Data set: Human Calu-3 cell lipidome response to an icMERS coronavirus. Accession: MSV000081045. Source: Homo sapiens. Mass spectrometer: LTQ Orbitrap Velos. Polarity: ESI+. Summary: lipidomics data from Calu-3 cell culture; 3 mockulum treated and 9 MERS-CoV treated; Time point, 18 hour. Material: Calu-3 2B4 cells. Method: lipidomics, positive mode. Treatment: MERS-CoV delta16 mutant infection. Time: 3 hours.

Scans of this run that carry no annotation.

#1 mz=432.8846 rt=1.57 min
m_z = { 211.0304,213.0666,321.0030,322.9432,350.9924,356.3845,388.9259,397.3147,415.2370,416.2044 };
h = { 0.21,0.16,1.00,0.79,0.22,0.22,0.15,0.14,0.85,0.34 };

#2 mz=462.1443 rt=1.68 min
m_z = { 360.9872,367.0562,398.8519,401.9303,417.9414,418.9036,427.2260,437.4947,444.2665,445.2044 };
h = { 0.05,0.06,0.13,0.13,0.06,0.19,0.07,0.07,0.25,1.00 };

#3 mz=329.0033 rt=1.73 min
m_z = { 175.0517,176.9028,209.0948,245.0306,251.0494,252.9690,269.2088,293.2310,310.7057,311.3758 };
h = { 0.15,0.06,0.08,0.08,0.64,1.00,0.11,0.12,0.07,0.06 };

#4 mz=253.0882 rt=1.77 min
m_z = { 161.2022,177.0047,189.2328,193.1063,207.1316,211.0491,217.1731,225.2576,235.2471,236.2556 };
h = { 0.11,0.14,0.14,0.28,0.17,0.26,0.39,0.10,1.00,0.22 };

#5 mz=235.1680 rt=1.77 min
m_z = { 151.0646,153.1125,179.0649,189.1373,192.0805,193.0533,193.9796,199.1777,207.1018,217.0875 };
h = { 0.10,0.08,0.33,0.12,0.08,0.14,0.09,0.09,0.12,1.00 };

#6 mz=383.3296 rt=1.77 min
m_z = { 247.2186,321.0081,323.0417,324.1649,328.1939,338.9255,339.9119,356.8890,365.1301,366.0099 };
h = { 0.22,0.26,0.37,0.27,0.20,0.20,0.19,0.20,1.00,0.33 };

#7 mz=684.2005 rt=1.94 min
m_z = { 341.0467,355.1100,358.8817,428.1049,429.1057,445.2749,562.5789,640.8179,665.9547,666.9871 };
h = { 0.10,0.16,0.08,0.04,1.00,0.05,0.06,0.06,0.14,0.11 };

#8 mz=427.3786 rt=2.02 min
m_z = { 111.0234,129.0576,185.1340,269.0978,287.2263,297.3088,306.8813,315.2270,408.9636,410.0416 };
h = { 0.06,0.20,0.10,1.00,0.21,0.06,0.06,0.26,0.08,0.07 };

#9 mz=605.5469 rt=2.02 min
m_z = { 265.2710,266.1331,337.2841,503.8268,507.9512,523.8302,542.9745,560.9614,587.2979,587.9607 };
h = { 0.95,0.48,0.53,0.40,0.43,0.63,0.43,0.95,0.88,1.00 };

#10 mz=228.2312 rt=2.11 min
m_z = { 102.0572,116.1137,165.0250,186.1025,186.9173,192.1640,193.1293,195.9714,210.2343,211.2223 };
h = { 0.18,0.17,0.14,0.20,0.18,0.19,0.26,0.21,1.00,1.00 };

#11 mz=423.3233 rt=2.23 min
m_z = { 322.8861,338.9260,340.9160,362.9179,378.8503,380.0197,381.1920,405.1242,405.9884,414.9082 };
h = { 0.20,0.24,0.22,0.29,0.66,0.25,0.28,1.00,0.70,0.21 };

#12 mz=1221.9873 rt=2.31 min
m_z = { 1097.9303,1104.6840,1180.7638,1182.5425,1203.9666 };
h = { 0.37,0.99,0.14,0.57,1.00 };

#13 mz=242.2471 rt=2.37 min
m_z = { 107.0657,127.8841,139.0483,181.9921,197.8289,214.1198,215.0006,224.1337,225.1405,227.1591 };
h = { 0.12,0.20,0.15,0.29,0.29,0.11,0.31,0.89,1.00,0.11 };

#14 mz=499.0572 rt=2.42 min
m_z = { 312.3456,359.1033,366.1342,414.0390,414.9529,438.9625,441.1740,454.7853,480.9909,482.1744 };
h = { 0.33,0.22,0.57,0.38,0.23,0.50,0.28,0.54,1.00,0.23 };

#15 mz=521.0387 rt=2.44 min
m_z = { 326.7509,388.8108,438.9599,460.9093,479.0723,494.9235,502.7157,503.5604,504.3820,512.4448 };
h = { 0.20,0.15,0.16,0.35,0.17,0.26,1.00,0.36,0.53,0.15 };

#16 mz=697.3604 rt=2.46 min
m_z = { 323.2174,569.9904,599.6190,611.5795,612.9351,623.0735,637.2511,679.1638,680.1653,681.2990 };
h = { 0.83,0.21,0.40,0.21,0.61,0.28,0.46,0.49,1.00,0.25 };

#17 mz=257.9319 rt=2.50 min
m_z = { 57.0195,101.1141,160.1113,197.8002,205.1473,216.1321,216.9969,239.1272,240.2481,241.1739 };
h = { 0.24,0.23,0.70,0.20,0.25,0.22,1.00,0.54,0.33,0.45 };

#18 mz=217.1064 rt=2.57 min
m_z = { 111.0359,129.0686,155.0776,157.1042,157.9673,171.0193,173.0958,175.9078,194.0457,199.1315 };
h = { 0.17,0.12,1.00,0.22,0.10,0.05,0.82,0.41,0.07,0.95 };

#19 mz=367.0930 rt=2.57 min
m_z = { 164.8595,247.1885,293.1736,308.9917,323.9128,331.3187,334.7305,340.1417,349.2138,350.0935 };
h = { 0.04,0.05,0.05,1.00,0.07,0.05,0.04,0.41,0.30,0.14 };

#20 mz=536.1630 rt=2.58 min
m_z = { 147.0656,149.0447,221.0851,223.0634,281.0506,299.0609,326.9635,341.0185,399.0461,415.0356 };
h = { 0.11,0.23,0.09,0.09,1.00,0.41,0.07,0.12,0.05,0.44 };

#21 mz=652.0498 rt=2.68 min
m_z = { 369.0605,449.0292,554.3279,575.1129,611.8638,618.6946,633.6459,634.4205,635.5101,636.1859 };
h = { 0.14,1.00,0.05,0.04,0.04,0.04,0.08,0.10,0.23,0.04 };

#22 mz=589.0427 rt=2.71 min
m_z = { 427.0955,430.1107,432.3543,455.4676,545.0001,570.5533,571.5231,572.4160,576.9455,581.1741 };
h = { 0.37,0.21,0.17,0.11,0.15,0.15,1.00,0.26,0.11,0.14 };

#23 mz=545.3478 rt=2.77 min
m_z = { 380.3691,399.3169,439.3654,509.3752,510.3622,527.4699,528.4417,534.1013,536.2858,536.9445 };
h = { 0.12,0.09,0.08,0.11,0.15,1.00,0.31,0.15,0.08,0.21 };

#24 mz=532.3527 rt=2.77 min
m_z = { 319.1087,375.1713,376.1747,431.2334,432.2372,487.2964,488.2989,532.3545 };
h = { 0.04,1.00,0.09,0.86,0.10,0.33,0.04,0.06 };

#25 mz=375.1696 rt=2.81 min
m_z = { 263.0464,319.1087,375.1714 };
h = { 0.47,1.00,0.59 };

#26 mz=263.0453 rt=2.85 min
m_z = { 120.0314,123.1484,127.9507,203.1744,217.1133,219.1765,221.1369,244.1396,245.1647,246.1626 };
h = { 0.13,0.12,0.10,0.12,0.09,0.08,0.09,0.29,1.00,0.15 };

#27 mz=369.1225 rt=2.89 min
m_z = { 116.0701,160.0423,161.0460,162.0382,208.0964,217.0637,218.0673,219.0584,222.0369,337.1024 };
h = { 0.10,0.47,0.27,1.00,0.09,0.15,0.15,0.41,0.15,0.27 };

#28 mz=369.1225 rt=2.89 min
m_z = { 115.9584,159.9349,160.9755,161.9654,208.0199,209.0002,210.0340,233.9893,336.1255,337.1033 };
h = { 0.03,0.33,0.24,1.00,0.19,0.05,0.05,0.06,0.03,0.20 };

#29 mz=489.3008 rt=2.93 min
m_z = { 133.0857,263.0446,264.0505,319.1084,320.1115,321.1142,375.1704,376.1744,377.1768,433.2362 };
h = { 0.04,0.03,0.06,0.13,0.40,0.44,0.11,0.65,1.00,0.03 };

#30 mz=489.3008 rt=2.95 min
m_z = { 376.1897,377.1983,431.4788,432.3215,433.2707,480.7148 };
h = { 0.08,0.13,0.04,0.33,1.00,0.04 };

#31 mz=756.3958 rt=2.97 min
m_z = { 268.0656,269.0869,270.1027,696.4814,720.5911,721.5814,737.9678,738.6515,739.4697,744.0635 };
h = { 1.00,0.60,0.28,0.04,0.05,0.08,0.04,0.36,0.30,0.05 };

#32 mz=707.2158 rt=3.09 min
m_z = { 183.9273,268.1002,546.4003,649.4756,663.5984,671.7851,689.4965,690.4362,695.3804,699.1027 };
h = { 0.37,0.23,0.19,0.20,0.27,0.16,1.00,0.94,0.16,0.10 };

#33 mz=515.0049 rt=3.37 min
m_z = { 104.9921,128.9532,186.9949,191.0741,253.1370,268.9974,325.1654,441.2470,451.2123,454.8952 };
h = { 0.28,0.09,1.00,0.07,0.06,0.41,0.07,0.13,0.07,0.06 };

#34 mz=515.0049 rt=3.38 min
m_z = { 195.1204,351.1217,367.3233,383.3217,427.3834,433.0969,441.3970,455.4228,471.1386,497.4048 };
h = { 0.09,0.12,0.13,0.26,0.14,1.00,0.22,0.28,0.10,0.21 };

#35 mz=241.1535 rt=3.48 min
m_z = { 133.0620,133.9579,135.0441,151.0556,177.1259,179.1383,196.0488,197.1177,205.2163,223.0514 };
h = { 0.42,0.26,0.63,0.21,0.20,0.34,0.72,0.26,0.33,1.00 };

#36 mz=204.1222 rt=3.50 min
m_z = { 60.0614,84.9817,98.0564,102.0219,145.0314,168.0921,169.1374,172.1979,186.1604,187.1377 };
h = { 0.28,0.23,0.06,0.05,1.00,0.04,0.07,0.04,0.14,0.09 };

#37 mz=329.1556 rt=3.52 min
m_z = { 98.9838,137.0573,174.9913,176.0653,176.9892,186.9112,214.0058,255.1196,284.1671,329.1565 };
h = { 0.84,0.06,0.14,1.00,0.09,0.12,0.17,0.17,0.11,0.35 };

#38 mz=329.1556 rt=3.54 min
m_z = { 174.9617,176.0379,197.0551,214.0265,251.0048,252.9171,255.2306,284.2722,311.2222,312.2642 };
h = { 0.17,0.55,0.14,0.17,0.45,1.00,0.30,0.27,0.36,0.18 };

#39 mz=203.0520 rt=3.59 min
m_z = { 100.0752,114.0910,143.1176,186.1123,203.0522 };
h = { 0.01,0.02,0.02,0.01,1.00 };

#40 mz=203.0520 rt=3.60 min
m_z = { 100.0453,102.1197,143.0551,146.1212,147.1302,157.0859,161.0877,175.1833,185.1936,186.0862 };
h = { 0.20,1.00,0.37,0.22,0.29,0.15,0.24,0.19,0.46,0.77 };

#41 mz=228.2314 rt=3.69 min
m_z = { 102.0356,143.8589,147.0957,155.0353,165.0539,168.8758,170.1062,193.0159,210.1690,211.1245 };
h = { 0.29,0.13,0.20,0.16,0.10,0.16,0.37,0.48,1.00,0.59 };

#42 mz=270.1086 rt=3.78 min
m_z = { 136.0613,137.0647,138.0627,138.0681,270.1081 };
h = { 1.00,0.36,0.09,0.11,0.93 };

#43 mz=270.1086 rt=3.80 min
m_z = { 135.9773,136.9514,137.9902,180.1497,212.0974,238.0199,252.1678,253.1536 };
h = { 1.00,0.58,0.23,0.12,0.02,0.05,0.17,0.92 };

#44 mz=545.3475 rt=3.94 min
m_z = { 324.2748,341.1486,380.0010,381.1680,407.1317,487.4352,501.5011,527.5820,528.4490,536.9866 };
h = { 0.37,0.30,0.22,0.16,0.14,0.48,0.15,1.00,0.27,0.31 };

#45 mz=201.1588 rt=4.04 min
m_z = { 74.0882,102.0283,123.1076,138.0663,156.0888,159.9733,168.0667,173.1882,183.0075,184.0466 };
h = { 1.00,0.13,0.15,0.62,0.40,0.14,0.31,0.17,0.20,0.41 };

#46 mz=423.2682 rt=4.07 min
m_z = { 305.1088,335.2642,347.1642,363.1500,365.2109,367.1266,391.1305,405.2102,406.2990,414.6822 };
h = { 0.11,0.16,1.00,0.20,0.32,0.12,0.15,0.87,0.21,0.46 };

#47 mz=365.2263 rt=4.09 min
m_z = { 156.1190,174.0222,192.1649,215.0308,232.1670,307.2436,321.0997,347.2280,348.2332 };
h = { 0.05,1.00,0.02,0.02,0.04,0.05,0.02,0.14,0.06 };

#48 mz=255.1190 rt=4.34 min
m_z = { 122.9891,137.0454,140.1008,181.0665,195.1011,195.9762,197.0507,209.1968,219.2531,237.1609 };
h = { 0.11,0.09,0.09,0.19,1.00,0.03,0.05,0.04,0.08,0.44 };

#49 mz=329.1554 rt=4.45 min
m_z = { 122.9629,136.9914,181.0663,183.0401,195.0804,197.0851,253.0203,255.1391,269.2343,311.2292 };
h = { 0.11,0.25,0.19,0.23,0.24,0.50,0.09,1.00,0.15,0.08 };

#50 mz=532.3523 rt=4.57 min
m_z = { 319.1082,375.1710,431.2330,487.2958,532.3534 };
h = { 0.05,1.00,0.88,0.31,0.06 };

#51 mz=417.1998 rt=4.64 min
m_z = { 220.1225,308.2068,329.0206,332.1706,354.0924,357.2441,359.1228,372.1079,399.1903,400.2660 };
h = { 0.20,1.00,0.31,0.26,0.17,0.28,0.39,0.48,0.62,0.67 };

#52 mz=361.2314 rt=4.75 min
m_z = { 135.9631,214.1713,238.2838,259.2402,301.1379,315.3693,316.2185,329.3756,343.1389,344.2277 };
h = { 0.14,0.14,0.16,0.13,0.16,0.22,0.17,0.22,1.00,0.29 };

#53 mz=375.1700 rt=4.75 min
m_z = { 263.0460,319.1083,375.1709 };
h = { 0.46,1.00,0.58 };

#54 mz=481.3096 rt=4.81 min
m_z = { 123.0518,157.1319,369.3565,371.2974,387.1902,405.2239,421.2026,423.2523,425.1924,463.2359 };
h = { 0.15,0.23,0.42,0.18,0.47,0.95,0.22,1.00,0.48,0.72 };

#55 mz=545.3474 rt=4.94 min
m_z = { 205.1643,460.4453,469.4041,485.1967,487.2278,510.3437,518.7789,527.0964,528.0311,536.3660 };
h = { 0.22,0.26,0.24,0.41,0.29,0.22,0.27,1.00,0.93,0.27 };

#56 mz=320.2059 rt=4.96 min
m_z = { 113.0204,185.1310,195.0670,226.9461,245.1286,262.9128,263.9932,285.0781,302.1938,303.1509 };
h = { 0.09,0.10,0.10,0.16,0.10,0.36,0.84,0.34,0.45,1.00 };

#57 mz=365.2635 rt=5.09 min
m_z = { 99.0437,128.9534,155.0526,174.1485,179.9647,298.1390,307.1497,320.1961,347.1633,361.1290 };
h = { 0.13,0.09,0.07,0.34,0.07,0.07,0.18,1.00,0.08,0.07 };

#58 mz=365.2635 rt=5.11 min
m_z = { 174.1058,277.1847,291.1347,302.2921,304.9495,307.1795,320.1810,333.2825,347.2980,348.3592 };
h = { 0.07,0.08,0.10,0.06,0.26,0.26,1.00,0.07,0.67,0.15 };

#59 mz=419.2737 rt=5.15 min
m_z = { 275.1164,293.2743,317.1917,320.1718,334.1741,361.3026,363.2727,374.2762,401.3331,402.4278 };
h = { 0.39,0.21,0.19,0.30,0.26,0.29,0.34,0.31,1.00,0.19 };

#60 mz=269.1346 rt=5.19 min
m_z = { 123.0642,137.0226,195.1007,205.1989,207.1622,209.1515,223.1630,233.1213,251.1201,252.1820 };
h = { 0.09,0.07,0.04,0.08,0.05,0.08,0.09,0.17,1.00,0.18 };
